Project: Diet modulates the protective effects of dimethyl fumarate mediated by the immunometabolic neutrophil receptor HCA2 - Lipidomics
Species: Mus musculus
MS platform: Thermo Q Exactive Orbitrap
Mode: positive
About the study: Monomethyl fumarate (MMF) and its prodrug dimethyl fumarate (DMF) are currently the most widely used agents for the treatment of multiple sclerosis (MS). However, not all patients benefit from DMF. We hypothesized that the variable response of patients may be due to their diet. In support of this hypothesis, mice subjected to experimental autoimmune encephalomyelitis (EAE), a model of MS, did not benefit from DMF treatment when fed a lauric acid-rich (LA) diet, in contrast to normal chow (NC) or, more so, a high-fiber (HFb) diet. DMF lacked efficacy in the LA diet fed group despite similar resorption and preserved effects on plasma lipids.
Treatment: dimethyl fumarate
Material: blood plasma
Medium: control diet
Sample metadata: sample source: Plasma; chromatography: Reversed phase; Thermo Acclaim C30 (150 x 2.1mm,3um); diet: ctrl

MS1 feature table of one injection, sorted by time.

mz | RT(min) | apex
1593.141 | 12.44 | 2.4e5
1928.170 | 12.44 | 2.3e5
1094.547 | 12.44 | 2.2e5
757.559 | 12.44 | 2.1e5
890.586 | 12.49 | 3.9e6
1526.867 | 12.49 | 1.8e6
774.929 | 12.49 | 1.4e6
1174.737 | 12.49 | 7.3e5
888.647 | 12.49 | 5.9e5
887.594 | 12.49 | 3.6e5
1163.743 | 12.49 | 3.6e5
823.101 | 12.49 | 2.7e5
855.671 | 12.49 | 2.2e5
1172.737 | 12.49 | 2.1e5
503.108 | 12.54 | 1.0e6
928.601 | 12.54 | 9.9e5
725.164 | 12.54 | 8.9e5
958.573 | 12.54 | 6.2e5
832.621 | 12.54 | 5.8e5
907.575 | 12.54 | 5.8e5
429.089 | 12.54 | 4.0e5
704.559 | 12.54 | 3.3e5
1026.562 | 12.54 | 3.2e5
1488.891 | 12.54 | 2.8e5
880.555 | 12.54 | 2.6e5
367.992 | 12.54 | 2.6e5
256.300 | 12.58 | 3.2e5
766.611 | 12.62 | 5.4e6
875.623 | 12.62 | 9.3e5
890.661 | 12.62 | 2.8e5
952.603 | 12.62 | 2.6e5
605.476 | 12.62 | 2.6e5
807.634 | 12.66 | 9.6e6
848.652 | 12.66 | 7.2e6
799.636 | 12.66 | 2.1e6
884.614 | 12.66 | 1.8e6
1500.852 | 12.66 | 1.6e6
870.635 | 12.66 | 1.5e6
934.690 | 12.66 | 1.4e6
761.922 | 12.66 | 1.2e6
1568.842 | 12.66 | 6.2e5
1585.833 | 12.66 | 2.4e5
864.646 | 12.70 | 6.1e6
886.628 | 12.70 | 1.2e6
1438.879 | 12.70 | 7.9e5
920.557 | 12.70 | 6.3e5
804.590 | 12.70 | 4.6e5
1417.111 | 12.70 | 2.1e5
781.621 | 12.76 | 6.7e6
575.504 | 12.76 | 6.7e6
610.541 | 12.76 | 5.8e6
852.570 | 12.76 | 4.5e6
1377.090 | 12.76 | 3.5e6
804.626 | 12.76 | 2.8e6
869.562 | 12.76 | 9.0e5
1400.144 | 12.76 | 4.5e5
1156.226 | 12.76 | 4.4e5
1145.236 | 12.76 | 2.8e5
728.559 | 12.81 | 9.3e6
794.603 | 12.81 | 8.7e6
1403.105 | 12.81 | 7.6e6
856.644 | 12.81 | 1.7e6
750.540 | 12.81 | 1.4e6
716.596 | 12.81 | 1.3e6
762.675 | 12.81 | 1.0e6
960.706 | 12.81 | 9.6e5
1540.156 | 12.81 | 6.5e5
797.589 | 12.81 | 6.3e5
1546.176 | 12.81 | 6.2e5
1524.192 | 12.81 | 5.3e5
587.540 | 12.81 | 5.0e5
725.510 | 12.81 | 4.7e5
738.577 | 12.81 | 3.1e5
636.556 | 12.85 | 1.0e7
613.555 | 12.85 | 4.8e6
1550.209 | 12.85 | 4.1e6
1572.190 | 12.85 | 3.7e6
1516.167 | 12.85 | 1.9e6
776.556 | 12.85 | 1.7e6
1564.165 | 12.85 | 1.6e6
619.529 | 12.85 | 1.4e6
966.696 | 12.85 | 1.4e6
1586.134 | 12.85 | 8.6e5
798.539 | 12.85 | 7.8e5
337.273 | 12.85 | 7.6e5
810.677 | 12.85 | 7.1e5
339.289 | 12.85 | 5.3e5
788.477 | 12.85 | 5.0e5
789.738 | 12.85 | 3.5e5
826.571 | 12.90 | 3.9e6
1542.182 | 12.90 | 3.2e6
1452.172 | 12.90 | 2.9e6
850.629 | 12.90 | 1.9e6
895.577 | 12.90 | 1.8e6
1595.248 | 12.90 | 1.6e6
1598.715 | 12.90 | 1.2e6
1582.212 | 12.90 | 1.1e6
1626.222 | 12.90 | 1.0e6
1560.230 | 12.90 | 1.0e6
751.526 | 12.90 | 9.0e5
1588.232 | 12.90 | 8.8e5
847.665 | 12.90 | 8.6e5
1569.221 | 12.90 | 8.0e5
1191.393 | 12.90 | 7.7e5
1568.180 | 12.90 | 7.7e5
1202.926 | 12.90 | 7.2e5
1604.711 | 12.90 | 6.9e5
1273.394 | 12.90 | 5.9e5
1237.415 | 12.90 | 5.2e5
1735.191 | 12.90 | 4.8e5
872.567 | 12.90 | 3.8e5
875.672 | 12.90 | 3.2e5
920.597 | 12.90 | 3.2e5
1307.388 | 12.90 | 2.8e5
826.631 | 12.94 | 7.9e6
1600.286 | 12.94 | 7.1e6
1215.930 | 12.94 | 3.4e6
1204.403 | 12.94 | 2.9e6
1227.455 | 12.94 | 2.4e6
1666.194 | 12.94 | 2.0e6
1610.233 | 12.94 | 1.9e6
990.704 | 12.94 | 1.8e6
780.591 | 12.94 | 1.6e6
1249.923 | 12.94 | 1.4e6
849.620 | 12.94 | 1.4e6
811.100 | 12.94 | 1.3e6
1621.765 | 12.94 | 1.2e6
799.606 | 12.94 | 1.1e6
788.498 | 12.94 | 1.0e6
848.613 | 12.94 | 9.6e5
1238.400 | 12.94 | 6.6e5
1637.222 | 12.94 | 6.6e5
1193.915 | 12.94 | 6.3e5
1625.225 | 12.94 | 5.3e5
640.574 | 12.94 | 5.1e5
793.659 | 12.94 | 4.9e5
1587.230 | 12.94 | 4.8e5
1651.226 | 12.94 | 4.5e5
1245.408 | 12.94 | 4.2e5
922.612 | 12.94 | 2.5e5
1644.317 | 13.01 | 3.2e6
1689.247 | 13.01 | 2.2e6
822.124 | 13.01 | 1.4e6
811.748 | 13.01 | 1.3e6
892.604 | 13.01 | 1.2e6
1261.451 | 13.01 | 8.1e5
1318.410 | 13.01 | 7.6e5
1283.917 | 13.01 | 7.5e5
812.735 | 13.01 | 6.2e5
1318.913 | 13.01 | 5.9e5
915.660 | 13.01 | 5.3e5
1256.932 | 13.01 | 4.7e5
1296.447 | 13.01 | 4.7e5
811.134 | 13.01 | 4.1e5
870.561 | 13.01 | 3.9e5
1028.579 | 13.01 | 2.7e5
901.638 | 13.07 | 5.7e6
946.574 | 13.07 | 2.1e6
742.611 | 13.07 | 2.0e6
969.626 | 13.07 | 1.4e6
1014.562 | 13.07 | 9.4e5
868.555 | 13.07 | 8.8e5
918.627 | 13.07 | 7.3e5
1037.611 | 13.07 | 7.2e5
1082.548 | 13.07 | 6.0e5
891.609 | 13.07 | 5.1e5
817.678 | 13.07 | 4.8e5
1105.603 | 13.07 | 3.8e5
983.644 | 13.07 | 3.0e5
803.663 | 13.11 | 7.2e5
1479.136 | 13.11 | 4.5e5
960.593 | 13.11 | 3.6e5
686.573 | 13.17 | 6.6e5
1167.811 | 13.17 | 5.9e5
717.545 | 13.17 | 5.6e5
1504.887 | 13.17 | 5.3e5
876.571 | 13.17 | 3.2e5
806.632 | 13.17 | 2.6e5
1150.537 | 13.17 | 2.4e5
691.529 | 13.21 | 1.3e6
1482.906 | 13.21 | 8.8e5
929.733 | 13.21 | 7.9e5
1189.792 | 13.21 | 7.5e5
734.606 | 13.21 | 6.6e5
1499.932 | 13.21 | 5.4e5
884.577 | 13.21 | 5.0e5
663.573 | 13.21 | 4.9e5
879.624 | 13.21 | 4.7e5
906.560 | 13.21 | 2.8e5
720.555 | 13.21 | 2.6e5
1519.186 | 13.21 | 2.5e5
1604.250 | 13.21 | 2.2e5
730.576 | 13.25 | 7.0e6
589.556 | 13.25 | 2.7e6
752.558 | 13.25 | 1.8e6
990.704 | 13.25 | 1.0e6
928.602 | 13.25 | 9.2e5
774.540 | 13.25 | 7.7e5
1421.205 | 13.25 | 6.1e5
852.585 | 13.25 | 4.8e5
906.608 | 13.25 | 4.6e5
814.553 | 13.25 | 4.3e5
842.526 | 13.25 | 2.8e5
910.514 | 13.25 | 2.6e5
860.614 | 13.30 | 6.5e6
698.256 | 13.30 | 2.8e6
778.619 | 13.30 | 2.0e6
1398.149 | 13.30 | 1.9e6
778.577 | 13.30 | 1.5e6
875.624 | 13.30 | 1.4e6
1424.164 | 13.30 | 1.3e6
1395.187 | 13.30 | 1.0e6
738.625 | 13.30 | 8.7e5
756.636 | 13.30 | 7.0e5
844.617 | 13.30 | 5.1e5
943.612 | 13.30 | 4.7e5
968.711 | 13.30 | 4.4e5
760.623 | 13.30 | 4.2e5
1448.166 | 13.30 | 4.2e5
772.588 | 13.30 | 3.2e5
781.558 | 13.30 | 3.1e5
1011.599 | 13.30 | 2.9e5
576.571 | 13.30 | 2.5e5
605.585 | 13.35 | 5.8e6
609.534 | 13.35 | 3.7e6
626.514 | 13.35 | 1.9e6
1197.086 | 13.35 | 1.9e6
569.542 | 13.35 | 7.8e5
346.333 | 13.35 | 7.0e5
678.528 | 13.35 | 6.9e5
633.616 | 13.35 | 6.5e5
299.258 | 13.35 | 5.8e5
604.578 | 13.35 | 4.5e5
837.682 | 13.35 | 4.2e5
900.685 | 13.35 | 3.0e5
800.560 | 13.35 | 2.8e5
588.558 | 13.35 | 2.5e5
1079.587 | 13.35 | 2.3e5
746.515 | 13.35 | 2.3e5
822.540 | 13.35 | 2.2e5
746.571 | 13.39 | 3.2e6
798.639 | 13.39 | 2.5e6
667.529 | 13.39 | 1.4e6
605.552 | 13.39 | 1.3e6
890.665 | 13.39 | 1.1e6
780.628 | 13.39 | 1.1e6
768.553 | 13.39 | 7.7e5
790.537 | 13.39 | 4.5e5
662.574 | 13.39 | 3.1e5
641.588 | 13.44 | 7.5e5
1470.908 | 13.44 | 6.6e5
1492.889 | 13.44 | 4.3e5
603.498 | 13.44 | 2.2e5
1458.907 | 13.44 | 2.1e5
824.653 | 13.48 | 4.1e6
942.697 | 13.48 | 7.7e5
792.592 | 13.48 | 6.2e5
1337.872 | 13.48 | 3.0e5
1359.852 | 13.48 | 2.4e5
830.650 | 13.52 | 5.8e6
790.658 | 13.52 | 1.4e6
808.670 | 13.52 | 1.2e6
628.604 | 13.52 | 7.8e5
1496.924 | 13.52 | 3.8e5
1518.905 | 13.52 | 2.6e5
548.505 | 13.55 | 4.8e5
553.461 | 13.55 | 4.2e5
569.435 | 13.55 | 3.1e5
629.513 | 13.55 | 2.9e5
872.654 | 13.57 | 3.0e6
850.670 | 13.57 | 1.5e6
894.638 | 13.57 | 4.3e5
765.562 | 13.60 | 7.2e5
972.592 | 13.64 | 7.1e5
766.575 | 13.64 | 6.9e5
814.714 | 13.64 | 4.0e5
990.747 | 13.64 | 2.7e5
1012.730 | 13.64 | 2.0e5
904.603 | 13.66 | 3.1e6
565.568 | 13.66 | 2.0e6
665.588 | 13.66 | 1.3e6
587.550 | 13.66 | 1.1e6
810.639 | 13.66 | 7.6e5
921.594 | 13.66 | 5.4e5
881.640 | 13.66 | 5.4e5
886.594 | 13.66 | 5.2e5
1040.579 | 13.66 | 4.7e5
864.612 | 13.66 | 4.5e5
814.555 | 13.66 | 4.2e5
852.644 | 13.66 | 3.8e5
908.577 | 13.66 | 3.5e5
1108.567 | 13.66 | 3.5e5
761.655 | 13.66 | 3.4e5
806.609 | 13.66 | 2.8e5
894.574 | 13.66 | 2.5e5
730.612 | 13.71 | 2.2e5
936.608 | 13.75 | 2.3e5
868.620 | 13.79 | 2.4e6
831.695 | 13.79 | 2.2e6
889.640 | 13.79 | 1.3e6
860.578 | 13.79 | 6.7e5
855.623 | 13.79 | 6.6e5
853.682 | 13.79 | 6.6e5
882.561 | 13.79 | 4.6e5
805.638 | 13.79 | 3.4e5
1025.616 | 13.79 | 2.6e5
639.572 | 13.82 | 5.4e5
756.592 | 13.82 | 4.4e5
931.700 | 13.82 | 2.2e5
764.642 | 13.82 | 2.2e5
821.651 | 13.87 | 8.1e6
1492.889 | 13.87 | 6.4e6
1487.934 | 13.87 | 5.1e6
768.930 | 13.87 | 9.9e5
1582.859 | 13.87 | 5.5e5
957.627 | 13.87 | 4.2e5
964.731 | 13.87 | 3.8e5
1452.896 | 13.87 | 3.3e5
1599.850 | 13.87 | 2.5e5
1168.262 | 13.87 | 2.2e5
813.685 | 13.90 | 2.5e6
1514.870 | 13.90 | 1.2e6
682.636 | 13.90 | 8.2e5
844.689 | 13.90 | 6.9e5
835.667 | 13.90 | 6.9e5
1515.372 | 13.90 | 3.6e5
986.714 | 13.90 | 2.3e5
1503.878 | 13.90 | 2.1e5
1197.798 | 13.93 | 2.3e5
691.531 | 13.96 | 3.8e5
756.628 | 13.96 | 2.8e5
1010.724 | 13.99 | 4.7e5
798.601 | 13.99 | 3.8e5
629.513 | 13.99 | 2.8e5
780.593 | 14.02 | 2.3e6
830.608 | 14.02 | 1.4e6
667.529 | 14.02 | 1.1e6
805.681 | 14.02 | 8.6e5
824.557 | 14.02 | 4.4e5
662.574 | 14.02 | 2.4e5
874.575 | 14.02 | 2.1e5
776.619 | 14.05 | 2.7e6
693.545 | 14.05 | 1.3e6
829.682 | 14.05 | 7.7e5
802.578 | 14.05 | 4.9e5
688.589 | 14.05 | 3.5e5
827.663 | 14.05 | 3.4e5
896.652 | 14.05 | 3.4e5
591.572 | 14.05 | 2.4e5
533.457 | 14.05 | 2.2e5
671.563 | 14.05 | 2.2e5
874.670 | 14.08 | 2.1e6
768.592 | 14.08 | 8.1e5
656.620 | 14.08 | 4.6e5
627.573 | 14.08 | 2.0e5
773.655 | 14.12 | 6.9e6
795.638 | 14.12 | 1.5e6
786.638 | 14.17 | 4.4e5
840.648 | 14.20 | 3.0e6
826.572 | 14.20 | 2.4e6
824.616 | 14.20 | 1.5e6
825.686 | 14.20 | 1.3e6
663.572 | 14.20 | 7.3e5
864.649 | 14.20 | 3.8e5
506.530 | 14.20 | 2.8e5
809.679 | 14.20 | 2.5e5
1120.502 | 14.20 | 2.4e5
848.556 | 14.24 | 1.7e6
916.542 | 14.24 | 7.3e5
984.531 | 14.24 | 5.5e5
892.602 | 14.24 | 4.3e5
862.630 | 14.24 | 3.7e5
878.661 | 14.24 | 3.4e5
1052.516 | 14.24 | 3.1e5
1171.782 | 14.24 | 2.4e5
1149.799 | 14.24 | 2.2e5
870.634 | 14.27 | 2.1e6
862.592 | 14.27 | 8.6e5
857.637 | 14.27 | 7.6e5
884.575 | 14.27 | 6.8e5
888.645 | 14.27 | 5.9e5
938.621 | 14.27 | 3.6e5
832.159 | 14.27 | 3.1e5
815.215 | 14.27 | 2.9e5
861.272 | 14.27 | 2.7e5
862.271 | 14.27 | 2.6e5
1020.550 | 14.27 | 2.4e5
952.563 | 14.27 | 2.3e5
853.679 | 14.27 | 2.2e5
956.634 | 14.27 | 2.1e5
866.663 | 14.30 | 4.7e6
818.644 | 14.30 | 1.5e6
799.184 | 14.30 | 2.7e5
833.176 | 14.30 | 2.7e5
833.160 | 14.30 | 2.6e5
833.324 | 14.30 | 2.4e5
840.610 | 14.33 | 8.8e5
831.695 | 14.33 | 6.5e5
874.265 | 14.33 | 6.4e5
873.266 | 14.33 | 5.3e5
